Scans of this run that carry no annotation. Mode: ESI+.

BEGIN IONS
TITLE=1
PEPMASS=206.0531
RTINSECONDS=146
104.0538 5
132.0473 87
133.0509 6
160.0424 20
178.0528 100
179.0564 4
END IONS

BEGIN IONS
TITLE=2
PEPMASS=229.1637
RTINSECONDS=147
70.0699 25
72.0854 34
86.1004 47
87.1045 2
116.0737 100
121.0650 3
123.0499 5
132.1040 5
141.1049 4
149.0621 10
163.0780 4
END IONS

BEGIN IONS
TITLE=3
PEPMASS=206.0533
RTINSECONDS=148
104.0535 5
105.0381 3
132.0475 87
133.0511 5
160.0421 22
178.0527 100
179.0556 6
END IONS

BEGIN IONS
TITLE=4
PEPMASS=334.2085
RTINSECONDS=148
70.0681 4
74.0645 12
84.0487 5
86.1014 11
102.0590 10
112.0782 13
130.0895 100
131.0923 5
132.1061 13
140.0728 6
141.0694 6
157.1002 14
159.0819 6
173.0966 13
175.1104 27
185.0946 5
187.1464 9
197.1301 10
203.1034 7
215.1401 7
233.1511 16
272.1603 7
END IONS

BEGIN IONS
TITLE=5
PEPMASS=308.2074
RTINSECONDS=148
84.0852 3
86.1000 5
130.0914 2
137.1100 100
138.1136 8
150.0585 4
150.1193 3
156.0794 3
163.1263 3
164.1338 2
205.1726 6
220.1832 13
221.1672 40
222.1688 4
222.1965 6
246.1977 5
262.1921 15
264.2088 72
265.2110 13
266.1888 38
267.1928 5
290.1885 5
END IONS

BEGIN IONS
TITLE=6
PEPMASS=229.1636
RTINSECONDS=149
70.0698 35
72.0820 4
86.1006 51
87.1039 3
95.0515 3
103.0575 3
107.0522 2
116.0736 100
117.0760 6
118.9470 2
120.0635 2
121.0689 5
123.0478 13
130.0888 3
136.9559 2
141.1062 4
147.0497 2
149.0628 19
163.0820 6
164.0800 2
END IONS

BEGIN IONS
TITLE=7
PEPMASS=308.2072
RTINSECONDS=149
84.0844 3
86.1005 5
110.0995 3
128.1100 3
130.0911 3
137.1104 100
138.1133 10
150.1176 5
163.1254 3
164.1316 4
205.1730 7
220.1823 13
221.1674 44
222.1688 8
222.1995 7
246.1970 4
262.1940 21
264.2094 77
265.2127 8
266.1879 39
267.1914 7
290.1879 6
END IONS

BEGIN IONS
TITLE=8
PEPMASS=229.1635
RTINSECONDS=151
70.0701 27
72.0866 3
86.1009 39
116.0740 100
117.0773 7
121.0679 3
123.0495 3
130.0903 2
149.0629 5
163.0796 2
END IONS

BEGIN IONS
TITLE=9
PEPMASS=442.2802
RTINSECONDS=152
70.0704 17
86.0999 11
110.0759 3
130.0896 3
133.0631 10
136.0797 3
185.1676 14
195.0794 3
213.0904 29
214.0964 4
230.0689 3
230.1159 100
231.1229 10
245.1136 2
329.1734 2
END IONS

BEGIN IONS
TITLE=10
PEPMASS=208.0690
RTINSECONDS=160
116.0525 12
134.0628 18
144.0474 25
148.0421 5
162.0578 100
163.0609 6
END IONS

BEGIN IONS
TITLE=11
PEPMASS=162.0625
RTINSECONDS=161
77.0439 2
79.0585 3
89.0428 39
90.0420 4
91.0562 4
105.0483 4
106.0677 6
107.0519 14
116.0526 100
117.0587 8
133.0556 10
134.0632 37
135.0671 3
144.0477 68
145.0511 7
146.0610 3
154.0450 2
END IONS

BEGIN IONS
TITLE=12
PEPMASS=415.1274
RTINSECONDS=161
162.0578 100
163.0613 10
190.0522 15
208.0627 57
209.0657 6
END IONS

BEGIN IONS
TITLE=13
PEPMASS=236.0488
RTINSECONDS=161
84.0850 5
116.0521 10
120.0832 6
134.0628 18
136.0787 4
144.0478 18
145.0533 4
146.0634 4
148.0403 7
162.0578 100
163.0623 9
174.0235 7
184.0098 5
192.0351 8
202.0174 7
208.0078 6
210.0464 13
217.9948 8
220.0297 12
226.0169 5
228.0549 7
233.9871 6
END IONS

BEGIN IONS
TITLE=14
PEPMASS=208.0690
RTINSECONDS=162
92.0535 2
116.0527 14
134.0630 17
144.0475 27
148.0421 8
162.0578 100
163.0609 7
END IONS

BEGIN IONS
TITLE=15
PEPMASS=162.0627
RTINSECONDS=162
79.0588 4
89.0424 35
90.0412 2
91.0577 4
105.0487 5
106.0683 8
107.0528 12
116.0525 100
117.0576 10
133.0557 7
134.0630 37
144.0475 61
145.0527 6
154.0425 2
END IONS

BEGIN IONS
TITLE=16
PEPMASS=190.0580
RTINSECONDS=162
79.0594 3
89.0420 12
92.0534 13
106.0672 3
107.0525 6
115.0579 2
116.0523 59
117.0399 2
117.0561 5
133.0549 5
134.0631 41
142.0674 2
144.0478 66
145.0509 4
148.0427 15
149.0463 3
162.0576 100
163.0621 5
170.0616 3
END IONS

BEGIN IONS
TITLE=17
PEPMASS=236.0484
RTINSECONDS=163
84.0817 3
86.1011 4
116.0537 11
117.0591 3
134.0640 11
144.0463 16
146.0605 5
148.0414 5
162.0576 100
163.0595 6
174.0270 4
192.0376 4
200.0093 3
202.0196 5
205.9917 5
208.0069 3
210.0462 6
217.9941 4
220.0309 13
226.0178 5
228.0576 4
233.9856 4
END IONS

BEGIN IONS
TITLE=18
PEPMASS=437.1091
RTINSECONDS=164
86.0994 3
110.0753 2
116.0755 2
129.1044 2
158.1001 7
162.0575 38
163.0634 4
190.0517 6
208.0630 7
230.0450 100
231.0478 15
231.1144 4
238.0389 2
256.0503 2
264.0208 6
282.0305 16
283.0356 3
421.2092 2
END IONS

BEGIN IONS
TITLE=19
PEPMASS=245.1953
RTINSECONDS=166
69.0748 5
84.0836 8
85.0328 3
86.1004 100
112.1140 3
120.0858 8
129.1043 4
130.0708 3
130.0892 5
132.1021 4
136.0792 4
155.1206 11
162.0584 12
165.0679 3
194.0746 3
201.0803 3
202.0790 4
209.0986 5
210.0468 4
228.0549 4
236.0255 4
238.0392 4
END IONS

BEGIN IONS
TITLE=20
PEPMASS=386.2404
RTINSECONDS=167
83.0651 7
86.1010 7
95.0639 13
110.0744 100
111.0761 7
112.0881 8
136.0780 6
139.0508 3
143.1181 4
147.1164 5
152.0713 5
156.0800 55
157.0816 5
173.0949 4
173.1335 3
229.1602 4
325.2159 4
340.2245 83
341.2258 17
342.2389 11
368.2236 3
384.2143 3
END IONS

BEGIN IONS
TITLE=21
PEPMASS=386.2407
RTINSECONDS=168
70.0727 4
84.0877 4
86.0998 5
95.0637 14
110.0737 100
111.0592 5
112.0910 7
120.0841 5
124.0801 6
136.0769 11
143.1223 4
147.1169 4
152.0726 8
156.0809 55
171.1161 4
173.0960 6
208.0606 4
322.2163 4
340.2230 50
341.2253 15
342.2346 4
384.2089 6
END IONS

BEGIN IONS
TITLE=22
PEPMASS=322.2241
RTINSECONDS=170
84.0844 14
86.1009 17
110.0742 17
151.1266 85
162.0581 9
219.1848 10
231.0770 13
232.0799 10
234.1985 14
235.1840 36
236.2174 13
260.1243 23
260.2127 11
276.2112 18
277.1309 16
278.1357 78
278.2255 100
279.2255 17
280.1695 19
280.2019 46
285.1201 17
303.1284 27
END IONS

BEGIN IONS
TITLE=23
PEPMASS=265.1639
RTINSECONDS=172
70.0708 5
72.0859 20
84.0854 3
103.0591 12
104.0602 2
110.0739 3
116.0750 18
120.0843 100
121.0867 9
130.0317 2
133.0790 4
145.0335 2
147.0949 2
148.0419 2
166.0870 7
177.0677 15
178.0719 2
191.0856 3
203.0480 6
219.0800 6
221.0578 25
247.0748 12
END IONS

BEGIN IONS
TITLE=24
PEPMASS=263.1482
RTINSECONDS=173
70.0703 5
72.0862 3
84.0845 2
91.0589 4
103.0566 13
116.0743 19
120.0840 100
121.0880 6
129.1057 3
133.0757 2
177.0702 3
203.0442 4
219.0825 2
221.0578 9
247.0761 3
END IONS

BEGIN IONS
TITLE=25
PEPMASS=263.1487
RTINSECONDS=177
70.0698 7
72.0856 3
84.0835 4
86.0999 4
91.0591 3
93.0740 4
103.0576 14
110.0726 5
116.0732 33
120.0837 100
121.0877 7
157.0751 3
189.0574 2
261.1321 3
END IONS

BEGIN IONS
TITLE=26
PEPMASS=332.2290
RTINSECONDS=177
72.0857 16
84.0857 10
86.0999 16
101.0747 18
105.0599 10
110.0747 5
110.0981 4
120.0844 8
128.1097 25
129.1071 11
130.0894 4
132.0471 35
136.0808 4
155.1201 6
173.1312 100
174.1339 9
187.1463 13
216.1157 6
231.1752 5
244.1101 16
268.1491 5
330.1207 29
END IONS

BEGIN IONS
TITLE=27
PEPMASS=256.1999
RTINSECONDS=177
81.0732 3
84.0840 5
96.0829 4
108.0840 4
109.0664 3
110.0748 5
110.1002 3
112.1139 3
120.0837 4
121.1058 4
123.1083 4
124.1138 3
187.0930 3
192.1764 3
199.0796 3
220.1720 66
221.1760 9
222.1776 3
225.0550 5
229.0746 3
238.1818 100
239.1844 10
END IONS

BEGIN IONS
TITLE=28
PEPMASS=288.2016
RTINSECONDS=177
70.0717 7
72.0851 30
84.0856 5
86.0997 31
110.0768 10
116.0745 4
120.0826 7
129.1056 100
130.1029 5
132.1052 7
143.1209 33
157.1013 6
243.1175 5
END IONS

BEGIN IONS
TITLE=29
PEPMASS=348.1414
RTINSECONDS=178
70.0704 4
84.0835 4
86.1009 7
105.0612 13
110.0749 4
116.0751 4
120.0852 5
129.1043 3
132.0474 67
133.0546 7
142.0895 3
150.0591 4
155.0837 5
187.1120 5
216.1176 10
244.1100 47
245.1143 5
248.1398 6
313.0943 7
329.1190 5
330.1210 100
331.1223 10
END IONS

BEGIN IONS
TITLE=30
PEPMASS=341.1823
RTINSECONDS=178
86.1002 20
102.0594 6
108.0477 93
109.0533 11
110.0731 6
122.0638 30
124.0424 8
126.0584 57
126.0951 4
127.0606 4
130.0892 7
138.0578 49
147.1158 5
166.0525 100
167.0562 10
170.1232 12
192.0687 4
251.1413 34
252.1441 4
297.1468 78
298.1497 16
299.1561 5
END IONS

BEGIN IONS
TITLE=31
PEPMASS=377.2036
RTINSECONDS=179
70.0704 9
74.0659 13
84.0843 8
86.0993 20
99.0462 22
110.0735 15
117.0588 43
120.0812 13
129.1062 10
130.0532 27
132.1050 9
136.0801 21
156.0801 8
188.0926 14
190.1084 14
200.0932 34
202.1094 17
215.1396 11
218.1046 100
228.0898 10
233.1490 11
331.1880 11
END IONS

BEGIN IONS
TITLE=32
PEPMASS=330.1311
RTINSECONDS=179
70.0696 5
72.0847 5
83.0647 3
84.0846 5
86.1012 8
105.0609 20
110.0758 4
112.0664 5
116.0736 13
120.0838 8
123.0466 6
129.1047 3
130.0892 4
132.0471 100
133.0535 8
137.0533 4
173.1305 6
185.1689 5
216.1165 13
244.1102 34
245.1124 3
313.0997 5
END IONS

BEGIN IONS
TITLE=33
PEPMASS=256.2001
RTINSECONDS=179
84.0854 7
108.0835 6
110.0753 9
120.0836 13
130.0708 7
130.0906 9
132.0474 8
159.0471 7
160.0354 9
183.0724 9
218.1573 6
220.1712 57
238.1822 100
239.1850 19
END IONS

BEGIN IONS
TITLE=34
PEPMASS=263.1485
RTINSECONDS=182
70.0699 5
84.0851 3
86.1005 2
93.0737 2
103.0578 14
110.0742 3
113.0731 3
116.0742 23
117.0794 3
120.0842 100
121.0871 6
122.0901 3
131.0528 8
146.0635 4
150.0604 4
151.0629 2
179.0823 2
183.1217 2
203.0847 5
234.1260 19
END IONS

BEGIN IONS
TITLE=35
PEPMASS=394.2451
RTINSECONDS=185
70.0704 16
72.0828 17
84.0841 12
86.1007 100
87.1022 8
102.0598 10
110.0742 23
120.0838 38
136.0784 64
147.1136 8
150.0606 11
162.0577 8
165.0583 12
181.0993 13
182.0850 18
185.1672 66
186.1709 9
213.1627 7
215.1391 9
239.1187 10
267.1118 10
279.1371 31
END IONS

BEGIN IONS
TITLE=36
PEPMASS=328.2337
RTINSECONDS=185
70.0700 24
71.0738 6
72.0844 7
84.0841 9
86.1003 35
110.0721 6
120.0843 10
123.0490 6
128.1136 6
129.1059 9
130.0883 11
136.0787 10
147.1151 13
162.0559 7
169.1335 5
183.1507 5
185.1685 24
197.1320 8
229.1573 100
230.1612 11
231.1753 7
235.1162 6
END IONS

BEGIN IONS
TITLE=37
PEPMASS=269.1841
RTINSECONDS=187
81.0738 32
93.0747 31
95.0884 36
105.0740 47
107.0889 46
109.1041 34
119.0881 40
121.1052 23
133.1043 100
135.0845 29
145.1036 39
147.1201 56
149.1366 23
159.1181 25
173.1351 41
175.1138 36
179.1095 68
191.1461 29
193.1238 25
202.0626 26
205.1615 33
233.1546 31
END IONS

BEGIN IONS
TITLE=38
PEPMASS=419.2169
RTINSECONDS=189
84.0845 5
86.1010 13
120.0844 58
121.0680 7
121.0894 6
129.1043 12
130.0889 7
135.0469 8
137.0630 8
145.0322 6
147.1162 7
149.0630 44
150.0655 6
159.0792 7
163.0416 100
164.0456 7
187.0712 6
197.1324 6
201.1274 6
215.1397 7
229.1203 6
262.1436 9
END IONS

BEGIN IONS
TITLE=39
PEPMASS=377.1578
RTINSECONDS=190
86.1004 3
110.0753 2
120.0845 3
129.1054 2
172.0896 19
190.1013 2
198.0690 3
200.0846 8
216.0790 11
243.0894 100
244.0895 11
245.0980 3
359.1382 4
END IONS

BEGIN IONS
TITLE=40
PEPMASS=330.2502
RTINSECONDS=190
70.0717 10
72.0857 42
84.0847 8
86.1008 100
107.0542 8
120.0848 13
123.0466 7
129.1042 7
136.0788 11
169.1342 10
170.0631 14
173.1315 7
174.0737 6
175.0761 5
185.1675 57
186.1723 7
201.1283 7
213.1632 8
215.1375 7
217.1522 7
231.1723 41
268.1311 9
END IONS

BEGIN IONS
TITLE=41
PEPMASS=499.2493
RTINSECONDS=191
146.0629 28
147.0667 5
158.0631 14
160.0789 7
189.1053 14
275.0846 6
288.0908 6
291.1144 7
299.1200 13
300.1238 5
305.1300 17
317.1304 100
318.1338 23
334.1562 37
335.1607 12
337.1576 8
465.1825 8
467.2736 8
482.2085 38
483.2114 19
496.3004 29
497.3049 9
END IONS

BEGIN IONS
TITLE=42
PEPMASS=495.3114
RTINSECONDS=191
100.0793 11
112.1154 16
129.1412 10
146.0628 27
155.1209 23
158.0639 15
189.1053 10
225.0924 21
253.0907 10
299.1197 15
305.1292 17
317.1295 100
334.1563 41
337.1578 9
350.1748 10
421.2137 26
422.2127 11
452.2558 25
466.2714 78
467.2721 33
478.2692 33
482.2086 47
END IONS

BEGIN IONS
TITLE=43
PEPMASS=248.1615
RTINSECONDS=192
84.0856 10
91.0580 9
103.0573 7
104.0662 6
107.0522 47
110.0750 7
112.1160 17
113.0737 14
119.0530 9
131.0528 11
145.0784 7
146.0637 18
155.1211 49
158.0632 7
159.0715 6
181.0695 7
182.0766 7
207.0798 9
210.0689 15
211.0779 7
225.0933 100
226.0947 14
END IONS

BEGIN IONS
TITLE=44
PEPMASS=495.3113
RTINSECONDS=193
84.0847 11
100.0790 18
112.1150 23
129.1419 18
146.0634 19
155.1211 39
225.0926 31
253.0885 14
271.0992 14
299.1193 15
305.1303 14
317.1308 66
334.1577 29
350.1771 22
421.2126 39
452.2558 28
453.2556 10
466.2710 100
467.2745 34
478.2725 46
479.2729 15
482.2087 23
END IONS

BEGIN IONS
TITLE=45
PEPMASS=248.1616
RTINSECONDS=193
84.0857 17
91.0583 23
103.0594 8
104.0653 5
107.0522 37
112.1164 27
113.0749 14
119.0507 5
120.0599 12
123.0464 7
131.0517 14
141.0738 6
146.0623 7
155.1208 53
156.1230 5
158.0614 7
163.0410 7
182.0748 6
197.0996 6
210.0703 14
225.0925 100
226.0953 18
END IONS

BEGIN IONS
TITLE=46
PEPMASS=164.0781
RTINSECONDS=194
77.0420 4
91.0582 36
92.0594 4
93.0613 6
94.0690 42
103.0561 3
104.0532 37
105.0478 11
110.0627 3
116.0525 7
117.0606 19
118.0680 59
119.0524 13
122.0636 100
123.0667 11
128.0528 8
129.0466 3
134.0633 7
136.0789 16
146.0630 41
147.0648 6
162.0580 4
END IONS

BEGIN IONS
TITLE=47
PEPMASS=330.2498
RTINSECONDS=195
72.0635 4
72.0855 100
73.0902 5
86.1014 23
110.0746 11
120.0838 8
130.0897 4
132.1045 15
156.0856 6
157.1023 4
164.0738 13
165.0769 17
171.1513 97
172.1550 13
173.1307 7
185.1681 9
199.1464 16
231.1722 23
232.1722 4
240.1035 5
268.0967 4
287.1137 5
END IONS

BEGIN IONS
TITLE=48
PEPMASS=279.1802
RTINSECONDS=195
69.0747 8
84.0847 6
86.1005 100
107.0524 5
120.0836 65
130.0679 7
132.0819 5
146.0623 6
157.1421 5
164.0724 5
166.0864 16
END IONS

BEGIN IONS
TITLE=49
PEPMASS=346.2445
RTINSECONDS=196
74.0649 6
84.0846 5
86.1001 25
101.0737 7
107.0527 3
110.0738 7
120.0824 7
126.1305 4
132.1033 4
137.0632 4
142.1254 19
143.1213 11
145.1062 5
147.1193 4
151.0784 4
157.1040 4
169.1374 3
187.1468 100
188.1488 5
215.1416 4
245.1866 5
327.1987 6
END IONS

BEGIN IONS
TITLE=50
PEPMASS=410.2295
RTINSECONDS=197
70.0704 7
72.0854 7
84.0470 7
86.1015 26
102.0579 11
110.0756 8
120.0842 100
121.0875 13
123.0486 7
129.1066 7
130.0891 15
136.0788 12
141.1052 7
147.1162 12
164.0760 7
173.1319 9
185.0954 7
197.1317 10
218.1537 7
223.0291 10
252.1295 9
315.2035 27
END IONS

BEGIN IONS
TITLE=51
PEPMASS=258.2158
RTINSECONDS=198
70.0704 2
81.0754 6
95.0891 4
105.0737 3
121.1042 3
194.1923 2
222.1874 32
223.1924 4
240.1983 100
241.2008 10
END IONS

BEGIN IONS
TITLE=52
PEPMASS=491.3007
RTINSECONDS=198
70.0694 17
84.0849 3
86.1002 17
120.0838 7
136.0796 4
143.1209 3
147.1174 3
155.1216 3
159.0941 3
167.0844 3
169.1349 5
185.1672 13
197.1313 3
201.1254 4
216.1027 3
225.0970 4
229.1572 3
265.0886 6
279.1367 100
280.1383 17
346.1288 6
476.2506 3
END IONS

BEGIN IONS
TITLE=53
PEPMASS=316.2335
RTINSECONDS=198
72.0840 3
86.1007 100
87.1024 5
110.0733 13
117.0713 4
120.0847 11
121.0741 3
149.0667 5
156.0798 7
157.1363 93
158.1372 10
166.0669 4
185.1301 4
203.1409 5
237.1338 3
243.1094 3
251.1500 7
271.1115 5
END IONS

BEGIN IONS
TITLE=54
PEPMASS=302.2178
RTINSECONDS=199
75.0603 3
84.0847 5
86.1004 100
87.1041 5
102.0926 3
110.0740 2
120.0838 9
129.1058 8
132.1042 24
133.1077 3
143.1211 74
144.1244 8
145.0516 2
171.1165 2
189.1247 8
202.1115 3
218.1546 3
END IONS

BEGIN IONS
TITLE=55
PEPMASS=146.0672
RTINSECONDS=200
75.0274 2
91.0583 3
105.0465 4
128.0522 100
129.0495 23
130.0455 4
END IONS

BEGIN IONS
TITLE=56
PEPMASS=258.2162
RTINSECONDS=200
81.0734 5
93.0738 3
95.0902 9
109.0687 3
109.1052 4
121.1023 2
135.1176 4
137.0995 5
147.1177 3
149.0643 2
194.1897 3
222.1868 42
223.1934 2
225.0924 6
240.1978 100
241.2012 12
251.0698 5
END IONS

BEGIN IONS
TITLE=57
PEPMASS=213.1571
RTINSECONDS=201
79.0586 12
81.0731 5
83.0540 5
91.0578 9
93.0734 27
95.0514 3
95.0898 3
97.0674 7
105.0486 10
105.0726 6
107.0890 23
111.0851 6
121.0658 3
133.1042 11
135.0901 3
135.1201 100
136.1216 6
139.0781 3
149.1353 10
153.1319 2
159.1192 4
177.1307 4
END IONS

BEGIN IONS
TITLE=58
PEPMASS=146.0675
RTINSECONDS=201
75.0270 4
77.0417 3
91.0560 2
105.0492 4
119.0514 4
128.0524 100
129.0495 24
130.0496 2
END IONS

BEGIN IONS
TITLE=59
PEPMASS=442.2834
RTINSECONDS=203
72.0858 6
86.0999 2
107.0521 11
112.1154 2
149.0625 4
186.1266 4
205.1361 18
206.1199 100
207.1233 12
220.1353 7
223.1472 6
276.2090 13
277.1935 16
278.1979 3
294.2198 12
295.2222 2
425.2447 9
426.2469 4
END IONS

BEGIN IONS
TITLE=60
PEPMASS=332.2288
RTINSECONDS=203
60.0494 4
72.0860 5
86.1001 53
87.0578 6
110.0746 8
120.0831 6
121.0689 4
121.1062 5
128.1112 17
132.1051 10
133.1031 4
143.1174 4
147.1159 4
162.0568 4
172.1019 4
173.1312 100
174.1313 5
197.1343 5
201.0709 4
201.1250 7
239.0617 5
245.1871 4
END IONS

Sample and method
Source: Mus musculus
Mass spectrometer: impact
Preparation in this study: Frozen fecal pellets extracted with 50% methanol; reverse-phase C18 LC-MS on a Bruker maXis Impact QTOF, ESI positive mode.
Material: feces
Infection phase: post
Extract: 50% methanol
Method: LC-MS C18 positive ESI, maXis Impact
Latitude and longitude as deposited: 32.84 N, 117.26 W
Treatment: Trypanosoma cruzi infection (CL+Luc)
Time: day 90 post-infection
Health: Chagas disease (infected)
